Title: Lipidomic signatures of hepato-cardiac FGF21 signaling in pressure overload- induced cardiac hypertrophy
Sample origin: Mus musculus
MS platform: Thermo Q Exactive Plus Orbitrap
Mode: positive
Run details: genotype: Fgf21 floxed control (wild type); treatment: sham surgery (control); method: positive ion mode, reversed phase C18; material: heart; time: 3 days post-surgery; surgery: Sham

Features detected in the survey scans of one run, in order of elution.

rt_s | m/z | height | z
912 | 195.1377 | 1.1e5 | -
912 | 153.0908 | 1.1e5 | -
914 | 1050.8456 | 1.8e6 | 1
914 | 1009.7962 | 9.2e5 | -
914 | 854.7230 | 8.4e5 | -
914 | 866.7025 | 6.3e5 | 1
914 | 1070.8145 | 6.3e5 | -
914 | 1066.8458 | 5.7e5 | -
914 | 339.2883 | 4.7e5 | -
914 | 692.5216 | 1.1e5 | -
916 | 976.8309 | 1.2e6 | -
916 | 884.7692 | 1.1e6 | -
916 | 636.5559 | 2.7e5 | -
916 | 290.1589 | 1.8e5 | -
918 | 1020.7741 | 1.5e6 | 1
918 | 950.8150 | 1.2e6 | -
918 | 1062.8478 | 1.1e6 | 1
918 | 1090.8780 | 8.2e5 | -
920 | 1000.8096 | 7.0e5 | -
920 | 830.7232 | 5.0e5 | 1
920 | 677.5500 | 3.2e5 | -
920 | 302.3046 | 2.6e5 | -
922 | 982.7843 | 1.3e6 | -
922 | 956.7689 | 1.1e6 | 1
922 | 949.7247 | 9.1e5 | -
922 | 1484.0378 | 8.2e5 | 1
922 | 1200.8918 | 8.0e5 | 1
922 | 615.5342 | 5.6e5 | -
922 | 1226.9085 | 5.1e5 | 1
922 | 1011.7923 | 4.6e5 | -
922 | 358.3670 | 1.9e5 | -
922 | 332.2058 | 1.7e5 | -
924 | 907.7301 | 2.0e6 | -
924 | 399.2519 | 1.8e6 | -
924 | 936.7796 | 1.7e6 | 1
924 | 910.7575 | 1.2e6 | -
924 | 487.3920 | 2.2e5 | -
924 | 778.5897 | 2.1e5 | -
924 | 432.2372 | 1.9e5 | -
924 | 652.6706 | 1.8e5 | -
924 | 416.2634 | 1.7e5 | -
924 | 704.5154 | 1.5e5 | -
924 | 284.3303 | 1.4e5 | -
926 | 920.1955 | 1.6e6 | 1
926 | 856.7389 | 1.2e6 | 1
926 | 1419.0035 | 5.5e5 | 1
926 | 1401.9773 | 4.3e5 | -
926 | 766.6917 | 4.2e5 | -
926 | 1459.9930 | 2.9e5 | -
926 | 152.0704 | 1.4e5 | -
928 | 603.5344 | 1.6e6 | 1
928 | 1030.8510 | 1.5e6 | -
928 | 1044.8567 | 8.4e5 | -
928 | 385.2727 | 5.3e5 | -
928 | 1002.8195 | 4.6e5 | -
928 | 424.3623 | 1.5e5 | -
930 | 1080.8940 | 2.1e6 | 1
930 | 928.8317 | 1.7e6 | 1
930 | 958.7850 | 1.5e6 | 1
930 | 502.3153 | 6.2e5 | -
930 | 860.7708 | 6.1e5 | -
930 | 1073.8339 | 4.7e5 | -
932 | 982.7844 | 1.4e6 | -
932 | 869.7231 | 6.8e5 | -
932 | 1015.8240 | 4.1e5 | -
934 | 902.7278 | 1.9e6 | -
934 | 968.8271 | 1.7e6 | 1
934 | 994.8410 | 1.6e6 | -
934 | 880.7462 | 1.3e6 | 1
934 | 952.8039 | 1.3e6 | -
934 | 937.7726 | 8.8e5 | -
934 | 844.7234 | 8.7e5 | -
934 | 275.2766 | 2.5e5 | -
936 | 1004.8351 | 1.7e6 | 1
936 | 1056.8344 | 1.5e6 | 1
936 | 503.3195 | 2.3e5 | -
936 | 464.3208 | 1.6e5 | -
936 | 515.5374 | 1.4e5 | -
938 | 951.7388 | 2.0e6 | 1
938 | 1031.8541 | 1.1e6 | -
938 | 951.7120 | 6.8e5 | -
938 | 1228.9234 | 6.4e5 | 1
938 | 806.7229 | 5.3e5 | -
938 | 542.5648 | 1.9e5 | -
938 | 450.3052 | 1.7e5 | -
938 | 366.2479 | 1.6e5 | -
938 | 788.6162 | 1.6e5 | -
940 | 1056.8922 | 2.0e6 | 1
940 | 1474.0530 | 1.8e6 | 1
940 | 1430.0080 | 1.5e6 | 1
940 | 984.7998 | 1.4e6 | 1
940 | 1457.0254 | 1.3e6 | -
940 | 1421.0196 | 1.1e6 | 1
940 | 832.7386 | 1.1e6 | 1
940 | 1403.9938 | 8.0e5 | 1
940 | 977.7545 | 4.0e5 | 1
940 | 504.3525 | 1.6e5 | -
940 | 226.1795 | 1.5e5 | -
943 | 1039.8505 | 1.8e6 | -
943 | 1066.8791 | 1.7e6 | 1
943 | 1080.8943 | 1.2e6 | -
943 | 1483.0418 | 1.1e6 | -
943 | 900.8017 | 9.7e5 | -
943 | 502.3365 | 1.5e5 | -
943 | 446.2740 | 1.2e5 | -
945 | 1006.8510 | 1.7e6 | 1
945 | 989.8274 | 1.6e6 | -
945 | 1032.8663 | 1.2e6 | 1
945 | 768.7074 | 9.4e5 | -
945 | 905.7595 | 8.5e5 | -
945 | 1069.8966 | 7.1e5 | -
945 | 1046.8725 | 6.9e5 | 1
945 | 943.7138 | 3.1e5 | -
945 | 476.3215 | 2.4e5 | -
945 | 386.2533 | 1.6e5 | -
945 | 478.3004 | 1.5e5 | -
947 | 934.7617 | 1.9e6 | 1
947 | 904.8328 | 1.5e6 | 1
947 | 960.7744 | 7.1e5 | -
947 | 1074.8451 | 5.1e5 | -
947 | 1083.9123 | 4.0e5 | -
947 | 458.3104 | 1.5e5 | -
949 | 1024.8052 | 1.5e6 | 1
949 | 887.7833 | 8.6e5 | -
949 | 573.4870 | 6.0e5 | -
949 | 1095.9132 | 4.6e5 | -
949 | 1094.9087 | 3.7e5 | -
949 | 404.2638 | 3.4e5 | -
949 | 228.2316 | 1.6e5 | -
951 | 186.0578 | 2.1e6 | -
951 | 996.8577 | 2.0e6 | 1
951 | 878.7286 | 1.7e6 | -
951 | 944.8276 | 1.4e6 | -
951 | 846.7378 | 1.3e6 | -
951 | 939.7897 | 9.3e5 | -
951 | 955.8254 | 7.3e5 | -
951 | 474.2843 | 3.7e5 | -
951 | 239.1483 | 3.2e5 | -
951 | 396.3315 | 3.1e5 | -
951 | 392.2637 | 2.4e5 | -
951 | 196.1330 | 2.4e5 | -
951 | 565.5660 | 1.9e5 | -
951 | 416.2639 | 1.8e5 | -
951 | 432.2585 | 1.8e5 | -
951 | 283.1746 | 1.7e5 | -
951 | 422.2740 | 1.6e5 | -
951 | 163.0750 | 1.6e5 | -
951 | 570.4572 | 1.4e5 | -
953 | 928.7431 | 1.2e6 | -
953 | 651.5341 | 1.0e6 | -
953 | 274.2733 | 9.4e5 | -
953 | 369.3507 | 8.4e5 | -
953 | 229.2269 | 3.4e5 | -
953 | 346.2218 | 2.1e5 | -
953 | 434.2745 | 2.1e5 | -
953 | 362.2164 | 1.8e5 | -
953 | 222.1486 | 1.6e5 | -
953 | 504.3157 | 1.2e5 | -
955 | 1423.0346 | 6.4e5 | 1
955 | 1406.0091 | 6.1e5 | 1
955 | 980.8348 | 5.3e5 | -
955 | 782.7236 | 5.2e5 | -
955 | 448.2902 | 2.7e5 | -
957 | 1058.9096 | 1.8e6 | 1
957 | 956.8036 | 1.5e6 | 1
957 | 1000.8047 | 1.5e6 | 1
957 | 1018.8519 | 1.4e6 | -
957 | 991.8246 | 1.3e6 | -
957 | 979.7707 | 9.6e5 | 1
957 | 1070.9097 | 7.2e5 | 1
957 | 808.7391 | 6.8e5 | -
957 | 1450.0525 | 3.0e5 | -
957 | 1038.8464 | 2.7e5 | -
957 | 1459.0426 | 2.2e5 | -
957 | 1427.9918 | 1.5e5 | -
959 | 1012.8308 | 8.6e5 | 1
959 | 1084.8657 | 4.6e5 | 1
959 | 1084.9244 | 4.5e5 | -
959 | 360.2380 | 3.1e5 | -
959 | 1476.0685 | 2.7e5 | -
959 | 474.3418 | 1.5e5 | -
959 | 400.2687 | 1.4e5 | -
961 | 955.7709 | 2.0e6 | 1
961 | 966.8217 | 1.9e6 | 1
961 | 880.7754 | 1.2e6 | -
961 | 1022.8721 | 5.3e5 | -
961 | 929.7318 | 5.2e5 | 1
961 | 1048.8914 | 4.6e5 | -
961 | 430.2797 | 2.0e5 | -
961 | 474.3059 | 1.6e5 | -
961 | 446.2746 | 1.5e5 | -
961 | 810.6007 | 1.1e5 | -
963 | 988.8316 | 1.8e6 | -
963 | 936.7774 | 1.5e6 | 1
963 | 981.7861 | 1.2e6 | 1
963 | 561.5236 | 9.7e5 | -
963 | 958.8190 | 8.8e5 | -
963 | 962.7899 | 6.9e5 | -
963 | 1026.8186 | 4.2e5 | 1
963 | 460.2902 | 2.0e5 | -
